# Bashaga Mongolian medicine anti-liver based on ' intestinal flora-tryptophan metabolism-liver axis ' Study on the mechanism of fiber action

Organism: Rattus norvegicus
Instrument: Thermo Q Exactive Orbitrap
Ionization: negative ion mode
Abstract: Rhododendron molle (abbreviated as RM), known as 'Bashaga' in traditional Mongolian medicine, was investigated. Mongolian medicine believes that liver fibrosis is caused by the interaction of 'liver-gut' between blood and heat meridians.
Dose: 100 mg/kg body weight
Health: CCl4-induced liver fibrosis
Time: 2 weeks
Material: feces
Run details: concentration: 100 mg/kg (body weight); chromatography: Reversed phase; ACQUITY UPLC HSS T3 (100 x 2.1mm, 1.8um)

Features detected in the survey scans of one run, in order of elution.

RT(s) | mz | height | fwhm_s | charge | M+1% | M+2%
135 | 206.8601 | 7.0e4 | 37 | - | - | -
135 | 187.8497 | 6.9e4 | 51 | - | - | -
135 | 118.9315 | 6.0e4 | 109 | - | - | -
135 | 264.9610 | 4.7e4 | 14 | - | - | -
135 | 116.9237 | 4.1e4 | 35 | - | - | -
135 | 214.8585 | 3.9e4 | 45 | - | - | -
135 | 220.8339 | 3.7e4 | 41 | - | - | -
135 | 257.8562 | 3.7e4 | 39 | - | - | -
135 | 183.9123 | 3.6e4 | 52 | - | - | -
135 | 229.9154 | 3.0e4 | 65 | - | - | -
135 | 345.8953 | 2.9e4 | 12 | - | - | -
135 | 263.8765 | 2.9e4 | 43 | - | - | -
135 | 205.9352 | 2.8e4 | 52 | - | - | -
137 | 251.8456 | 4.0e5 | 37 | - | - | -
137 | 245.9706 | 3.5e5 | 16 | - | - | -
137 | 216.8531 | 3.0e5 | 54 | - | - | -
137 | 176.8359 | 2.0e5 | 54 | - | - | -
137 | 270.9106 | 1.6e5 | 14 | - | - | -
137 | 217.0823 | 1.2e5 | 10 | - | - | -
137 | 272.9077 | 1.1e5 | 11 | - | - | -
137 | 324.9483 | 1.0e5 | 16 | - | - | -
137 | 124.8899 | 1.0e5 | 56 | - | - | -
137 | 297.9294 | 9.6e4 | 14 | - | - | -
137 | 228.9679 | 9.4e4 | 12 | - | - | -
137 | 290.9682 | 9.1e4 | 16 | - | - | -
137 | 278.8530 | 7.9e4 | 50 | - | - | -
137 | 116.0340 | 7.7e4 | 16 | - | - | -
137 | 205.8523 | 6.7e4 | 39 | - | - | -
137 | 159.8590 | 6.5e4 | 37 | - | - | -
137 | 288.9525 | 6.4e4 | 18 | - | - | -
137 | 231.0230 | 6.0e4 | 14 | - | - | -
137 | 307.9584 | 5.9e4 | 11 | - | - | -
137 | 180.8301 | 5.7e4 | 37 | - | - | -
137 | 244.9624 | 5.7e4 | 18 | - | - | -
137 | 262.9606 | 5.7e4 | 16 | - | - | -
137 | 162.9127 | 4.4e4 | 51 | - | - | -
137 | 316.8928 | 4.3e4 | 14 | - | - | -
137 | 201.9800 | 3.5e4 | 18 | - | - | -
137 | 299.9263 | 3.5e4 | 12 | - | - | -
137 | 235.9415 | 3.4e4 | 14 | - | - | -
137 | 276.0034 | 2.9e4 | 16 | - | - | -
137 | 106.9424 | 2.9e4 | 50 | - | - | -
140 | 161.9126 | 4.0e5 | 49 | - | - | -
140 | 103.9189 | 2.3e5 | 60 | - | - | -
140 | 226.8234 | 2.0e5 | 39 | - | - | -
140 | 157.8619 | 1.0e5 | 37 | - | - | -
140 | 322.1142 | 7.3e4 | 22 | - | - | -
140 | 260.9939 | 5.3e4 | 12 | - | - | -
140 | 297.9823 | 4.7e4 | 12 | - | - | -
140 | 208.0278 | 4.6e4 | 29 | - | - | -
140 | 178.9149 | 3.8e4 | 39 | - | - | -
140 | 231.8943 | 3.7e4 | 41 | - | - | -
140 | 206.1027 | 3.4e4 | 25 | - | - | -
140 | 184.9140 | 3.2e4 | 33 | - | - | -
140 | 201.9054 | 3.1e4 | 52 | - | - | -
142 | 240.9017 | 1.8e5 | 39 | - | - | -
142 | 262.0018 | 1.7e5 | 14 | - | - | -
142 | 203.8551 | 1.0e5 | 37 | - | - | -
142 | 204.8630 | 9.8e4 | 33 | - | - | -
142 | 234.8553 | 8.8e4 | 30 | - | - | -
142 | 189.8653 | 7.1e4 | 54 | - | - | -
142 | 163.8964 | 7.1e4 | 73 | - | - | -
142 | 253.8425 | 7.0e4 | 39 | - | - | -
142 | 217.8534 | 7.0e4 | 52 | - | - | -
142 | 278.9919 | 6.9e4 | 14 | - | - | -
142 | 269.9063 | 6.4e4 | 37 | - | - | -
142 | 149.9120 | 5.5e4 | 37 | - | - | -
142 | 163.8458 | 5.0e4 | 37 | - | - | -
142 | 197.9017 | 4.5e4 | 37 | - | - | -
142 | 215.9960 | 4.2e4 | 17 | - | - | -
142 | 116.9232 | 3.9e4 | 56 | - | - | -
142 | 275.0883 | 3.6e4 | 25 | - | - | -
142 | 247.8533 | 3.6e4 | 28 | - | - | -
142 | 155.0087 | 3.2e4 | 12 | - | - | -
142 | 250.8456 | 3.0e4 | 43 | - | - | -
142 | 171.8651 | 3.0e4 | 28 | - | - | -
144 | 114.9328 | 2.8e5 | 67 | - | - | -
144 | 146.9223 | 1.1e5 | 71 | - | - | -
144 | 173.9252 | 9.2e4 | 69 | - | - | -
144 | 104.9267 | 7.0e4 | 58 | - | - | -
144 | 173.8703 | 4.3e4 | 50 | - | - | -
144 | 207.0504 | 4.1e4 | 41 | - | - | -
144 | 160.8916 | 3.7e4 | 69 | - | - | -
144 | 355.9750 | 3.3e4 | 10 | - | - | -
144 | 219.8448 | 3.2e4 | 52 | - | - | -
146 | 350.1093 | 5.4e4 | 21 | - | - | -
146 | 238.0022 | 3.4e4 | 15 | - | - | -
148 | 202.0285 | 4.6e5 | 9 | - | - | -
148 | 227.9363 | 4.3e5 | 9 | - | - | -
148 | 101.0231 | 2.3e5 | 11 | - | - | -
148 | 254.0703 | 1.9e5 | 9 | - | - | -
148 | 184.0719 | 1.8e5 | 15 | - | - | -
148 | 204.0871 | 1.7e5 | 11 | - | - | -
148 | 244.9390 | 1.6e5 | 11 | - | - | -
148 | 200.9489 | 1.5e5 | 9 | - | - | -
148 | 399.1143 | 1.4e5 | 11 | - | - | -
148 | 233.9721 | 1.2e5 | 9 | - | - | -
148 | 198.0876 | 1.2e5 | 11 | - | - | -
148 | 497.1989 | 1.1e5 | 9 | - | - | -
148 | 218.1028 | 1.0e5 | 11 | - | - | -
148 | 306.1127 | 8.8e4 | 9 | - | - | -
148 | 333.1303 | 8.3e4 | 15 | - | - | -
148 | 225.0912 | 7.3e4 | 9 | - | - | -
148 | 337.0709 | 7.2e4 | 11 | - | - | -
148 | 266.0703 | 7.1e4 | 9 | - | - | -
148 | 231.0982 | 7.0e4 | 11 | - | - | -
148 | 261.9291 | 6.8e4 | 10 | - | - | -
148 | 283.9978 | 6.7e4 | 7 | - | - | -
148 | 163.0061 | 6.7e4 | 9 | - | - | -
148 | 473.1512 | 6.5e4 | 9 | - | - | -
148 | 200.9968 | 6.4e4 | 10 | - | - | -
148 | 178.0171 | 6.4e4 | 9 | - | - | -
148 | 250.0387 | 6.4e4 | 11 | - | - | -
148 | 228.0985 | 6.0e4 | 9 | - | - | -
148 | 166.9951 | 5.1e4 | 11 | - | - | -
148 | 269.8791 | 4.9e4 | 11 | - | - | -
148 | 261.9415 | 4.8e4 | 11 | - | - | -
148 | 289.9366 | 4.7e4 | 11 | - | - | -
148 | 519.1566 | 4.7e4 | 12 | - | - | -
148 | 315.8614 | 4.3e4 | 11 | - | - | -
148 | 536.1462 | 4.3e4 | 9 | - | - | -
148 | 318.1305 | 4.3e4 | 12 | - | - | -
148 | 195.0325 | 4.2e4 | 21 | - | - | -
148 | 165.0216 | 4.0e4 | 12 | - | - | -
148 | 254.0337 | 3.8e4 | 13 | - | - | -
148 | 285.9422 | 3.8e4 | 11 | - | - | -
148 | 351.1152 | 3.8e4 | 10 | - | - | -
148 | 244.0459 | 3.7e4 | 14 | - | - | -
148 | 266.0340 | 3.4e4 | 9 | - | - | -
148 | 171.0765 | 3.2e4 | 10 | - | - | -
148 | 303.1196 | 3.1e4 | 9 | - | - | -
148 | 294.1194 | 3.0e4 | 12 | - | - | -
148 | 344.8644 | 3.0e4 | 27 | - | - | -
150 | 236.0230 | 3.9e5 | 11 | 1 | 7 | -
150 | 245.0776 | 2.4e5 | 9 | - | - | -
150 | 187.1080 | 1.9e5 | 15 | - | - | -
150 | 299.9578 | 1.9e5 | 6 | - | - | -
150 | 288.1201 | 1.6e5 | 27 | - | - | -
150 | 153.0295 | 1.3e5 | 9 | - | - | -
150 | 140.0818 | 1.2e5 | 9 | - | - | -
150 | 351.0023 | 1.2e5 | 8 | - | - | -
150 | 209.0120 | 1.1e5 | 9 | - | - | -
150 | 305.1353 | 9.1e4 | 10 | - | - | -
150 | 150.0411 | 8.5e4 | 9 | - | - | -
150 | 262.1295 | 8.5e4 | 13 | - | - | -
150 | 217.1188 | 7.5e4 | 9 | - | - | -
150 | 305.0811 | 7.5e4 | 9 | - | - | -
150 | 264.1452 | 6.8e4 | 9 | - | - | -
150 | 187.0716 | 6.8e4 | 9 | - | - | -
150 | 312.0548 | 5.6e4 | 10 | - | - | -
150 | 172.0970 | 5.5e4 | 10 | - | - | -
150 | 331.0339 | 5.1e4 | 10 | - | - | -
150 | 291.0835 | 4.7e4 | 9 | - | - | -
150 | 388.0452 | 4.7e4 | 9 | - | - | -
150 | 277.0386 | 4.5e4 | 9 | - | - | -
150 | 220.0723 | 4.3e4 | 9 | - | - | -
150 | 116.9317 | 4.1e4 | 35 | - | - | -
150 | 261.1455 | 4.1e4 | 10 | - | - | -
150 | 234.0073 | 4.1e4 | 12 | - | - | -
150 | 635.2029 | 4.0e4 | 10 | - | - | -
150 | 341.1088 | 3.8e4 | 12 | - | - | -
150 | 494.1989 | 3.5e4 | 10 | - | - | -
150 | 172.9535 | 3.4e4 | 9 | - | - | -
150 | 311.0986 | 3.3e4 | 14 | - | - | -
150 | 242.0779 | 3.2e4 | 15 | - | - | -
150 | 220.0281 | 3.1e4 | 9 | - | - | -
150 | 255.8219 | 2.9e4 | 31 | - | - | -
150 | 223.0818 | 2.9e4 | 10 | - | - | -
152 | 135.8936 | 1.3e5 | 43 | - | - | -
152 | 205.0282 | 1.3e5 | 10 | - | - | -
152 | 171.9460 | 1.3e5 | 8 | - | - | -
152 | 280.1036 | 8.5e4 | 11 | - | - | -
152 | 188.9484 | 7.3e4 | 8 | - | - | -
152 | 233.9466 | 4.6e4 | 8 | - | - | -
152 | 212.9445 | 4.5e4 | 8 | - | - | -
152 | 117.9178 | 4.1e4 | 53 | - | - | -
154 | 275.1248 | 1.4e5 | 17 | - | - | -
156 | 174.0399 | 3.0e5 | 10 | - | - | -
156 | 148.0427 | 1.6e5 | 10 | - | - | -
156 | 293.9740 | 1.0e5 | 10 | - | - | -
156 | 143.0451 | 7.9e4 | 8 | - | - | -
156 | 273.9660 | 6.6e4 | 12 | - | - | -
156 | 132.8990 | 5.4e4 | 43 | - | - | -
156 | 137.8907 | 5.0e4 | 31 | - | - | -
156 | 310.9642 | 4.4e4 | 8 | - | - | -
156 | 292.9660 | 3.9e4 | 8 | - | - | -
156 | 329.9544 | 3.0e4 | 8 | - | - | -
158 | 122.0235 | 5.1e5 | 8 | 1 | 6 | -
158 | 137.0345 | 3.4e5 | 12 | 1 | 6 | -
158 | 221.9495 | 2.5e5 | 8 | - | - | -
158 | 272.0887 | 2.2e5 | 14 | - | - | -
158 | 175.0715 | 9.0e4 | 10 | - | - | -
158 | 231.8822 | 7.9e4 | 10 | - | - | -
158 | 284.9575 | 7.7e4 | 8 | - | - | -
158 | 188.8575 | 7.4e4 | 50 | - | - | -
158 | 303.9354 | 7.3e4 | 8 | - | - | -
158 | 267.9549 | 6.9e4 | 8 | - | - | -
158 | 240.9236 | 6.9e4 | 8 | - | - | -
158 | 312.9526 | 6.9e4 | 8 | - | - | -
158 | 132.0654 | 6.8e4 | 14 | - | - | -
158 | 284.8632 | 6.1e4 | 8 | - | - | -
158 | 236.9604 | 5.1e4 | 8 | - | - | -
158 | 335.1458 | 4.0e4 | 31 | - | - | -
158 | 511.1775 | 3.9e4 | 12 | - | - | -
158 | 274.1197 | 3.6e4 | 13 | - | - | -
158 | 156.8938 | 3.4e4 | 65 | - | - | -
158 | 145.9225 | 2.9e4 | 51 | - | - | -
161 | 235.9257 | 5.3e5 | 49 | - | - | -
161 | 207.9305 | 4.8e5 | 56 | - | - | -
161 | 276.8675 | 2.1e5 | 8 | - | - | -
161 | 261.8508 | 1.8e5 | 49 | - | - | -
161 | 252.9160 | 1.4e5 | 51 | - | - | -
161 | 352.8535 | 1.1e5 | 10 | - | - | -
161 | 232.8583 | 8.5e4 | 13 | - | - | -
161 | 199.8503 | 7.1e4 | 56 | - | - | -
161 | 200.8581 | 6.0e4 | 10 | - | - | -
161 | 225.8968 | 5.4e4 | 52 | - | - | -
161 | 378.7783 | 3.4e4 | 31 | - | - | -
161 | 369.8433 | 3.0e4 | 47 | - | - | -
163 | 144.9223 | 2.7e5 | 92 | - | - | -
164 | 171.9096 | 2.4e5 | 57 | - | - | -
164 | 132.9223 | 1.5e5 | 14 | - | - | -
164 | 747.2671 | 9.7e4 | 16 | - | - | -
164 | 542.1840 | 9.0e4 | 8 | - | - | -
164 | 113.9250 | 7.2e4 | 48 | - | - | -
164 | 797.2552 | 4.7e4 | 21 | - | - | -
167 | 291.0180 | 4.5e5 | 10 | 1 | 10 | -
167 | 164.0568 | 4.2e5 | 8 | - | - | -
167 | 326.0913 | 3.8e5 | 8 | - | - | -
167 | 307.0968 | 3.6e5 | 10 | 1 | 27 | -
167 | 257.9709 | 3.5e5 | 8 | - | - | -
167 | 216.0985 | 2.6e5 | 8 | - | - | -
167 | 320.0444 | 2.5e5 | 10 | - | - | -
167 | 108.0190 | 2.3e5 | 8 | - | - | -
167 | 320.0987 | 2.2e5 | 10 | - | - | -
167 | 202.1191 | 2.2e5 | 8 | - | - | -
167 | 232.0822 | 2.2e5 | 14 | - | - | -
167 | 179.0011 | 2.2e5 | 10 | - | - | -
167 | 268.9972 | 2.1e5 | 8 | - | - | -
167 | 301.1040 | 1.9e5 | 12 | - | - | -
167 | 152.0222 | 1.9e5 | 8 | - | - | -
167 | 359.0655 | 1.8e5 | 8 | - | - | -
167 | 289.1404 | 1.8e5 | 12 | - | - | -
167 | 240.9681 | 1.8e5 | 8 | - | - | -
167 | 303.1196 | 1.7e5 | 14 | - | - | -
167 | 260.1138 | 1.7e5 | 10 | - | - | -
167 | 198.0878 | 1.7e5 | 8 | - | - | -
167 | 147.0288 | 1.6e5 | 10 | - | - | -
167 | 313.1407 | 1.4e5 | 10 | - | - | -
167 | 361.1254 | 1.4e5 | 10 | - | - | -
167 | 225.0434 | 1.3e5 | 8 | - | - | -
167 | 335.0916 | 1.3e5 | 12 | - | - | -
167 | 173.0923 | 1.3e5 | 10 | - | - | -
167 | 234.0979 | 1.2e5 | 12 | - | - | -
167 | 201.0510 | 1.2e5 | 8 | - | - | -
167 | 322.1145 | 1.2e5 | 8 | - | - | -
167 | 270.1096 | 1.1e5 | 12 | - | - | -
167 | 266.0781 | 1.1e5 | 8 | - | - | -
167 | 232.1186 | 1.1e5 | 10 | - | - | -
167 | 129.0182 | 1.1e5 | 23 | - | - | -
167 | 228.0985 | 1.1e5 | 12 | - | - | -
167 | 347.1458 | 1.1e5 | 10 | - | - | -
167 | 296.0808 | 1.0e5 | 10 | - | - | -
167 | 271.1300 | 1.0e5 | 12 | - | - | -
167 | 239.0229 | 9.7e4 | 12 | - | - | -
167 | 258.1094 | 9.7e4 | 10 | - | - | -
167 | 407.1676 | 9.5e4 | 10 | - | - | -
167 | 390.0134 | 8.6e4 | 8 | - | - | -
167 | 300.1199 | 8.5e4 | 8 | - | - | -
167 | 337.0704 | 8.3e4 | 10 | - | - | -
167 | 246.1345 | 7.6e4 | 8 | - | - | -
167 | 240.0875 | 7.5e4 | 34 | - | - | -
167 | 116.0341 | 7.3e4 | 8 | - | - | -
167 | 619.1720 | 7.1e4 | 8 | - | - | -
167 | 307.0601 | 7.1e4 | 8 | - | - | -
167 | 280.0495 | 6.8e4 | 8 | - | - | -
167 | 185.0924 | 6.6e4 | 8 | - | - | -
167 | 211.0276 | 6.6e4 | 12 | - | - | -
167 | 286.1408 | 6.5e4 | 8 | - | - | -
167 | 164.0343 | 6.5e4 | 21 | - | - | -
167 | 358.1619 | 6.3e4 | 19 | - | - | -
167 | 273.1455 | 6.2e4 | 27 | - | - | -
167 | 229.1190 | 6.1e4 | 27 | - | - | -
167 | 220.0822 | 6.1e4 | 12 | - | - | -
167 | 226.1193 | 6.0e4 | 8 | - | - | -
167 | 266.0340 | 5.9e4 | 12 | - | - | -
167 | 248.0775 | 5.6e4 | 12 | - | - | -
167 | 226.0830 | 5.5e4 | 12 | - | - | -
167 | 190.0174 | 4.8e4 | 10 | - | - | -
167 | 297.1453 | 4.7e4 | 23 | - | - | -
169 | 198.0401 | 4.9e5 | 10 | - | - | -
169 | 321.0286 | 3.7e5 | 10 | - | - | -
169 | 245.1140 | 3.7e5 | 14 | - | - | -
169 | 287.9816 | 3.4e5 | 10 | - | - | -
169 | 356.0839 | 3.4e5 | 6 | - | - | -
169 | 307.0493 | 3.1e5 | 10 | - | - | -
169 | 234.0074 | 2.7e5 | 10 | - | - | -
169 | 281.0336 | 2.5e5 | 10 | - | - | -
169 | 349.1615 | 2.4e5 | 10 | - | - | -
169 | 180.0658 | 2.2e5 | 13 | 1 | 22 | -
169 | 223.0276 | 2.1e5 | 10 | - | - | -
169 | 154.0499 | 2.1e5 | 10 | - | - | -
169 | 144.0655 | 1.9e5 | 17 | - | - | -
169 | 200.0558 | 1.9e5 | 17 | - | - | -
169 | 277.0387 | 1.8e5 | 14 | - | - | -
169 | 253.0387 | 1.8e5 | 12 | - | - | -
169 | 237.0071 | 1.7e5 | 10 | - | - | -
169 | 224.0923 | 1.4e5 | 10 | - | - | -
169 | 170.0450 | 1.4e5 | 21 | - | - | -
169 | 260.0774 | 1.4e5 | 12 | - | - | -
169 | 193.0169 | 1.3e5 | 21 | - | - | -
169 | 195.0326 | 1.3e5 | 8 | - | - | -
169 | 207.0326 | 1.3e5 | 10 | - | - | -
169 | 217.0171 | 1.2e5 | 17 | - | - | -
169 | 284.1252 | 1.2e5 | 17 | - | - | -
169 | 321.0759 | 1.1e5 | 13 | - | - | -
169 | 152.0341 | 1.1e5 | 10 | - | - | -
169 | 839.2300 | 1.0e5 | 8 | - | - | -
169 | 189.0397 | 9.8e4 | 8 | - | - | -
169 | 238.0715 | 9.7e4 | 13 | - | - | -
169 | 216.0508 | 9.7e4 | 14 | - | - | -
169 | 294.0289 | 9.5e4 | 14 | - | - | -
169 | 215.1031 | 9.3e4 | 17 | - | - | -
169 | 781.2240 | 9.3e4 | 8 | - | - | -
169 | 243.0983 | 9.3e4 | 17 | - | - | -
169 | 218.0664 | 9.3e4 | 17 | - | - | -
169 | 242.1143 | 9.1e4 | 12 | - | - | -
169 | 333.0287 | 9.0e4 | 25 | - | - | -
169 | 233.0663 | 8.6e4 | 10 | - | - | -
169 | 262.0932 | 8.4e4 | 19 | - | - | -
169 | 240.0986 | 8.4e4 | 19 | - | - | -
169 | 290.0340 | 8.0e4 | 17 | - | - | -
169 | 328.1513 | 7.1e4 | 19 | - | - | -
169 | 244.1300 | 7.0e4 | 10 | - | - | -
169 | 177.0760 | 6.9e4 | 10 | - | - | -
169 | 235.0821 | 6.8e4 | 15 | - | - | -
169 | 314.1356 | 6.6e4 | 8 | - | - | -
169 | 267.0178 | 6.2e4 | 8 | - | - | -
169 | 301.1406 | 6.2e4 | 15 | - | - | -
169 | 294.1193 | 6.1e4 | 13 | - | - | -
169 | 246.0619 | 5.9e4 | 10 | - | - | -
169 | 309.0650 | 5.9e4 | 21 | - | - | -
169 | 254.0781 | 5.6e4 | 11 | - | - | -
169 | 315.1197 | 5.2e4 | 15 | - | - | -
169 | 215.0669 | 5.0e4 | 10 | - | - | -
169 | 336.0759 | 5.0e4 | 10 | - | - | -
169 | 227.1032 | 4.9e4 | 32 | - | - | -
169 | 113.0232 | 4.9e4 | 38 | - | - | -
169 | 165.0660 | 4.8e4 | 15 | - | - | -
169 | 214.0351 | 3.4e4 | 13 | - | - | -
171 | 601.1620 | 3.7e5 | 6 | - | - | -
171 | 585.2144 | 3.6e5 | 8 | - | - | -
171 | 259.1298 | 3.5e5 | 11 | - | - | -
171 | 248.0232 | 3.3e5 | 10 | - | - | -
171 | 355.0992 | 3.1e5 | 8 | - | - | -
171 | 230.0667 | 2.6e5 | 13 | - | - | -
171 | 266.0893 | 2.4e5 | 8 | - | - | -
171 | 389.1203 | 2.3e5 | 8 | - | - | -
171 | 273.0730 | 2.2e5 | 8 | - | - | -
171 | 279.0179 | 2.2e5 | 13 | - | - | -
171 | 278.0340 | 2.1e5 | 15 | - | - | -
171 | 250.0388 | 2.0e5 | 13 | - | - | -
171 | 180.0518 | 1.9e5 | 8 | - | - | -
171 | 204.0871 | 1.6e5 | 13 | - | - | -
171 | 120.0442 | 1.6e5 | 13 | - | - | -
171 | 272.0776 | 1.5e5 | 14 | - | - | -
171 | 210.0878 | 1.5e5 | 11 | - | - | -
171 | 285.1091 | 1.5e5 | 13 | - | - | -
171 | 235.0278 | 1.4e5 | 13 | - | - | -
171 | 265.0388 | 1.4e5 | 21 | - | - | -
171 | 340.1511 | 1.4e5 | 13 | - | - | -
171 | 316.1510 | 1.3e5 | 13 | - | - | -
171 | 515.1247 | 1.3e5 | 13 | - | - | -
171 | 187.1080 | 1.2e5 | 13 | - | - | -
171 | 257.1141 | 1.2e5 | 19 | - | - | -
171 | 244.0823 | 1.1e5 | 19 | - | - | -
171 | 302.1356 | 1.1e5 | 12 | - | - | -
171 | 203.0555 | 1.1e5 | 15 | - | - | -
171 | 209.0121 | 1.1e5 | 14 | - | - | -
171 | 770.2839 | 1.1e5 | 8 | - | - | -
171 | 305.0810 | 1.1e5 | 14 | - | - | -
171 | 677.1772 | 1.1e5 | 10 | - | - | -
171 | 319.0964 | 1.0e5 | 17 | - | - | -
171 | 221.0121 | 9.9e4 | 15 | - | - | -
171 | 415.1721 | 9.9e4 | 17 | - | - | -
171 | 230.0124 | 9.8e4 | 8 | - | - | -
171 | 283.1299 | 9.8e4 | 15 | - | - | -
171 | 435.0104 | 9.7e4 | 8 | - | - | -
171 | 364.1258 | 9.4e4 | 8 | - | - | -
171 | 186.0400 | 9.3e4 | 21 | - | - | -
171 | 209.0485 | 9.1e4 | 15 | - | - | -
171 | 276.0548 | 9.1e4 | 19 | - | - | -
171 | 339.0760 | 9.0e4 | 19 | - | - | -
171 | 529.1404 | 8.9e4 | 6 | - | - | -
171 | 247.0392 | 8.9e4 | 10 | - | - | -
171 | 306.1196 | 8.2e4 | 8 | - | - | -
171 | 308.0445 | 8.0e4 | 21 | - | - | -
171 | 293.0337 | 7.9e4 | 17 | - | - | -
171 | 263.0231 | 7.9e4 | 19 | - | - | -
171 | 205.0712 | 7.7e4 | 17 | - | - | -
